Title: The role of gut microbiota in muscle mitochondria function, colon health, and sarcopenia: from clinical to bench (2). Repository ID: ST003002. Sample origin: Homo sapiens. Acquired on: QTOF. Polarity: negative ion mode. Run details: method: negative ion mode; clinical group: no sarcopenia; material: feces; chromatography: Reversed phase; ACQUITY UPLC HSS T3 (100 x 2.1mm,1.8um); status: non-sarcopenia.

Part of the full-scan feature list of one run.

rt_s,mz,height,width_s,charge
212,146.062,1.3e4,2,1
212,131.071,3.2e3,3,-
212,239.093,3.6e3,3,1
213,609.145,2.8e3,3,1
214,225.113,1.6e4,3,1
214,349.977,1.9e3,3,-
214,385.954,1.8e3,3,-
214,387.951,1.7e3,3,-
215,141.868,2.8e3,27,-
218,121.029,2.9e3,3,-
219,598.355,2.6e3,3,1
219,207.066,2.7e3,3,-
220,165.056,7.9e4,3,1
220,325.897,3.5e3,3,1
220,572.125,1.8e3,3,1
221,145.087,2.9e3,24,-
222,227.129,2.0e3,3,-
223,219.978,1.6e3,31,-
225,217.003,2.4e3,47,-
226,173.082,3.1e3,3,-
229,163.040,1.9e3,3,-
232,504.077,2.2e3,6,1
232,439.066,2.0e3,12,-
232,333.946,1.9e3,3,-
232,209.082,7.3e4,3,1
232,441.082,6.7e3,8,1
232,369.923,5.4e3,3,1
232,254.067,4.9e3,3,1
232,195.067,2.8e3,3,-
232,419.170,2.3e3,3,-
232,245.058,1.7e3,3,-
232,373.917,1.6e3,3,-
234,217.107,2.0e3,3,-
234,785.191,2.7e3,3,1
236,455.982,3.0e3,3,1
236,165.056,6.0e5,3,1
236,121.066,6.7e4,3,1
236,331.119,6.5e4,2,1
236,119.051,2.1e4,3,1
236,325.897,1.5e4,3,1
236,106.043,1.1e4,3,1
236,197.808,9.8e3,131,-
236,195.811,8.8e3,130,-
236,199.805,4.4e3,284,-
236,353.100,4.3e3,3,1
236,329.890,3.5e3,3,1
236,329.102,2.7e3,3,1
236,164.836,2.6e3,11,-
236,250.033,2.5e3,3,-
237,210.041,3.9e3,4,-
237,223.014,1.6e3,4,-
240,156.072,6.0e4,3,1
240,500.217,2.3e3,3,1
240,98.067,8.0e4,3,1
240,112.082,5.4e3,4,1
240,97.060,2.8e3,3,-
240,155.065,1.8e3,3,-
241,347.149,1.8e3,3,1
242,329.102,1.9e3,3,-
244,204.067,8.1e4,3,1
244,220.061,1.3e4,3,1
244,158.061,7.1e3,3,1
244,328.931,2.8e3,3,1
244,128.051,2.4e3,4,-
244,249.051,1.9e3,4,-
244,423.119,1.6e3,3,1
244,174.056,1.6e3,3,-
245,144.045,6.4e3,4,1
245,146.062,2.0e3,3,-
246,337.071,1.8e3,3,-
247,607.165,4.8e3,3,1
247,101.061,2.6e4,3,1
249,609.180,3.1e3,2,1
250,502.119,5.4e3,3,1
250,439.124,2.6e3,3,1
255,425.089,2.7e3,4,1
255,423.074,1.7e3,4,1
256,101.061,7.4e4,3,1
257,345.134,2.3e4,3,1
257,406.113,2.9e3,3,1
257,408.129,2.9e3,3,1
257,343.118,1.9e3,4,1
258,273.043,3.4e3,3,-
260,165.072,2.3e4,3,1
260,121.082,1.4e4,3,1
260,243.124,1.8e3,6,-
262,157.087,2.3e3,22,-
265,235.000,2.0e4,3,1
265,278.990,2.0e4,3,1
265,174.997,4.6e3,4,1
265,150.002,2.1e3,3,-
265,271.061,2.0e3,5,1
265,187.098,1.1e4,3,1
268,487.235,2.7e3,3,1
269,235.139,5.5e3,3,1
270,121.029,2.6e3,4,-
270,269.045,4.6e3,6,1
270,241.144,1.6e3,3,-
271,455.137,2.8e3,3,1
271,243.124,2.7e3,3,-
272,489.139,2.0e3,3,1
274,221.843,3.7e3,39,-
275,159.102,5.3e3,21,-
276,91.056,7.4e4,3,1
277,317.150,7.0e3,3,1
277,135.046,2.4e3,3,-
278,245.139,6.4e3,3,1
279,209.949,1.6e3,19,-
280,267.160,1.6e3,3,-
283,283.118,1.8e3,5,-
284,243.124,3.3e3,3,1
284,199.098,2.8e3,4,-
284,589.303,1.0e5,4,1
284,652.297,8.6e3,3,1
284,687.269,3.1e3,5,1
284,625.278,2.4e3,5,1
285,317.150,5.5e3,3,1
286,329.138,1.9e3,3,1
286,392.134,1.8e3,3,1
286,450.252,2.2e3,4,1
287,339.108,3.0e3,4,1
288,417.158,3.2e3,3,1
292,453.122,4.6e3,3,1
297,253.050,3.9e4,3,1
297,329.139,1.1e4,3,1
297,392.134,5.5e3,3,1
297,415.888,1.8e3,3,-
297,413.891,1.6e3,3,-
299,390.119,1.9e3,4,-
300,255.066,2.3e4,3,1
302,201.113,2.1e3,3,-
304,355.924,2.6e3,4,1
304,317.951,1.6e3,4,-
304,193.087,1.1e5,3,1
304,353.928,3.1e3,3,-
304,387.180,2.4e3,2,1
304,238.072,1.7e3,3,-
304,215.069,1.6e3,3,-
308,305.081,3.3e4,3,1
308,486.124,1.0e4,3,1
308,423.128,2.2e3,3,1
309,470.129,2.2e3,3,1
309,285.040,2.5e3,8,1
312,257.819,4.9e3,167,-
314,171.103,2.8e3,31,1
315,357.101,7.2e3,4,1
316,259.816,1.7e3,114,-
316,407.279,1.0e4,3,1
316,443.256,3.0e3,3,1
317,255.822,4.9e3,168,-
318,127.077,5.5e3,3,1
319,115.077,2.5e3,3,-
319,448.236,2.2e3,4,1
322,173.118,7.0e3,26,1
322,211.134,2.7e3,3,-
323,219.845,6.0e3,154,-
329,373.164,2.5e3,3,1
329,225.113,1.9e3,3,-
329,436.160,1.7e3,3,1
329,409.141,1.6e3,3,-
331,271.061,1.1e5,3,1
331,272.129,6.5e3,3,1
331,165.020,4.0e3,3,-
331,431.902,3.5e3,4,1
331,174.997,1.8e3,3,-
333,432.241,5.1e3,5,1
335,327.217,2.0e3,8,1
337,215.129,2.0e3,3,-
338,376.139,3.7e3,3,1
338,313.144,1.6e3,3,1
338,170.997,3.0e3,4,-
338,345.227,2.4e3,3,1
340,403.269,2.2e3,6,1
342,269.045,7.3e4,4,1
342,429.886,1.8e3,4,-
342,431.884,1.7e3,4,-
344,204.100,2.2e4,3,1
345,407.280,5.0e4,3,1
345,443.256,1.4e4,3,1
345,470.275,7.0e3,3,1
345,815.566,2.5e3,2,1
347,242.176,4.6e3,3,1
348,227.129,4.5e4,3,1
348,183.139,7.9e3,3,1
348,249.110,1.9e3,3,-
350,299.056,5.6e3,5,1
350,536.321,1.8e3,3,1
351,360.108,1.9e4,3,1
351,297.113,8.3e3,3,1
351,333.089,4.8e3,3,1
351,485.220,2.3e3,4,1
351,301.071,3.3e3,3,1
352,407.279,5.8e3,4,1
353,365.209,3.6e3,6,1
353,262.620,1.9e3,9,2
353,329.233,3.3e4,4,1
353,392.228,7.7e3,4,1
353,526.246,2.2e3,8,1
356,605.296,2.2e3,3,1
359,487.235,1.7e3,9,1
360,263.628,2.7e3,4,2
360,528.262,2.4e3,4,1
360,257.082,1.1e5,3,1
360,151.040,1.6e4,3,1
360,320.077,4.8e3,3,1
360,417.922,2.7e3,3,1
360,293.058,1.8e3,3,-
361,464.301,2.2e4,3,1
363,229.145,3.4e4,3,1
363,185.118,2.0e3,45,-
365,187.134,6.8e3,27,1
367,492.280,1.7e3,4,1
368,407.279,4.4e3,4,1
369,255.065,2.5e3,4,1
370,821.394,9.1e3,4,1
370,161.036,6.6e3,4,1
373,471.241,1.4e4,4,1
374,487.235,2.3e3,5,-
375,217.003,3.7e3,181,1
379,405.264,8.8e3,3,1
379,441.240,2.0e3,3,1
380,329.232,2.2e3,3,1
380,225.926,1.8e3,84,-
380,267.065,1.7e3,3,-
383,415.142,2.2e3,4,1
383,553.319,1.7e3,4,1
386,367.157,6.0e3,3,1
387,471.241,2.2e4,4,1
390,329.233,2.3e3,12,1
391,487.236,6.8e3,3,1
393,519.342,1.7e3,3,1
393,528.262,4.7e3,4,1
393,263.628,3.6e3,5,2
394,385.131,2.7e3,5,1
394,143.108,1.7e3,38,-
398,510.252,5.7e3,7,1
398,254.622,5.7e3,8,2
398,397.204,1.7e3,4,1
401,239.059,7.9e3,3,1
401,223.028,6.5e3,3,1
404,201.149,6.7e3,24,-
404,199.134,2.0e3,53,-
405,375.184,2.7e3,5,1
406,227.129,7.8e3,3,-
408,421.129,3.3e3,5,1
408,399.148,1.3e5,4,1
411,227.129,3.8e4,3,1
411,183.139,2.1e3,3,1
413,520.326,3.7e3,3,1
413,443.256,1.1e4,3,1
413,391.284,3.6e3,3,1
414,407.280,3.4e4,3,1
414,470.274,6.3e3,3,-
414,815.565,2.6e3,2,1
414,335.186,4.3e3,3,1
415,469.226,8.8e4,4,1
418,448.306,1.1e4,3,1
419,301.096,1.7e3,4,-
420,143.108,2.2e5,3,1
420,225.111,2.7e3,3,-
420,285.076,1.8e3,3,-
421,493.222,1.9e3,5,-
421,471.242,1.1e5,4,1
422,447.074,2.7e3,11,1
422,257.175,3.4e3,3,1
425,391.285,1.3e4,3,1
425,451.305,8.2e3,3,1
425,427.261,3.4e3,3,1
425,449.326,2.6e3,3,1
425,432.259,1.9e3,4,1
426,553.319,1.8e4,5,1
427,219.978,2.5e3,218,-
429,448.305,1.1e4,3,1
429,450.269,2.1e3,4,1
430,591.317,6.1e3,3,1
430,448.254,2.4e3,4,1
430,589.301,2.6e3,4,1
430,654.311,2.2e3,3,1
430,293.175,1.8e3,4,-
432,267.123,2.0e3,3,-
433,157.123,2.0e3,30,-
434,389.269,1.4e4,3,1
437,215.165,1.1e4,6,1
438,506.347,2.1e3,3,1
438,311.222,1.9e3,3,-
442,209.949,6.0e3,20,1
442,448.254,5.8e3,5,1
442,421.235,2.3e3,5,1
445,59.015,1.7e3,6,-
446,512.267,5.5e3,5,1
447,255.631,4.4e3,6,2
448,506.347,2.9e3,3,1
450,389.269,6.5e3,3,1
450,449.289,2.8e3,3,1
452,553.319,2.2e3,5,1
453,391.285,9.5e4,3,1
453,427.261,2.9e4,3,1
453,783.576,1.6e4,2,1
455,437.239,6.6e3,3,1
455,59.015,1.8e3,4,-
455,410.220,1.8e3,3,1
459,471.242,2.7e5,5,1
459,424.246,5.7e3,3,-
459,493.223,3.8e3,7,1
459,389.269,3.9e4,3,1
459,779.544,3.4e3,2,1
459,425.247,3.0e3,3,1
459,449.289,2.0e3,4,1
462,157.123,3.7e3,4,1
463,343.248,3.8e3,3,1
463,59.015,2.0e3,5,-
463,319.204,1.6e3,3,-
464,473.219,5.1e3,3,1
464,376.233,2.1e3,3,1
465,313.238,1.1e4,3,1
465,436.336,2.2e3,4,-
467,447.310,1.8e3,4,1
467,474.265,1.7e3,6,1
467,387.253,4.3e3,3,1
468,438.261,3.0e3,4,1
470,376.233,1.7e3,3,1
470,313.238,1.0e4,3,1
470,349.214,1.9e3,3,-
472,171.139,2.4e3,29,-
473,229.181,4.4e3,27,-
473,209.949,6.7e3,17,1
474,427.178,3.6e3,6,1
477,474.269,2.0e3,7,1
478,488.248,2.2e3,6,1
479,438.262,3.8e4,4,1
480,453.231,1.7e4,5,1
481,243.196,2.3e3,9,1
482,243.899,4.6e3,40,-
483,245.895,1.8e3,37,-
484,434.274,1.7e3,3,1
484,490.264,2.5e3,4,-
487,391.285,9.6e3,3,1
487,451.305,5.6e3,3,1
487,427.261,2.7e3,3,1
489,438.262,6.3e4,3,1
489,877.529,2.3e3,3,1
489,538.186,2.2e3,3,1
489,375.217,2.1e3,4,1
489,241.216,1.8e3,4,1
491,474.270,1.7e3,4,1
492,485.325,3.2e3,3,1
493,309.206,4.1e3,3,1
493,209.948,3.9e3,5,1
493,185.154,1.7e3,20,-
494,487.289,1.6e3,3,1
495,490.264,1.1e4,3,1
495,463.245,3.5e3,3,1
496,476.264,3.9e3,5,1
497,783.578,3.4e5,3,1
497,391.285,1.5e5,4,1
497,427.262,1.1e5,4,1
497,454.280,2.4e4,3,1
497,61.989,1.9e4,7,-
497,805.558,7.9e3,3,1
497,489.214,1.9e3,3,-
497,405.240,1.7e3,4,1
498,491.210,8.7e4,3,1
498,432.259,3.0e3,4,1
498,161.914,1.9e3,8,-
499,781.560,9.2e3,2,1
500,489.194,3.3e3,2,1
500,115.921,3.0e3,7,-
500,425.245,8.5e3,3,1
500,452.264,4.6e3,4,1
501,436.337,1.5e5,4,1
501,171.139,7.0e4,3,1
501,499.332,5.2e4,3,1
501,134.895,3.0e4,8,1
501,536.261,2.9e4,3,1
501,873.679,1.8e4,3,-
501,874.684,1.8e4,3,1
501,389.269,1.5e4,3,1
501,315.253,2.8e3,3,1
501,317.211,5.4e3,4,1
501,472.312,2.8e3,3,1
501,521.313,2.2e3,4,1
503,197.808,4.6e3,62,-
504,219.977,1.7e3,31,-
505,490.264,1.9e3,4,1
507,217.003,2.2e3,29,-
508,422.267,1.9e3,3,1
508,185.154,1.9e3,15,-
509,265.123,6.6e3,3,1
509,452.277,3.7e3,3,1
509,385.259,2.7e3,3,1
509,59.015,1.7e3,4,-
510,449.326,2.9e3,3,1
511,118.920,3.0e3,117,-
511,243.196,2.6e3,18,1
515,209.948,3.1e3,16,-
518,533.383,2.2e3,3,1
519,333.228,7.1e3,3,1
519,59.015,5.3e3,3,-
519,309.183,3.0e3,3,-
520,295.227,1.8e3,4,1
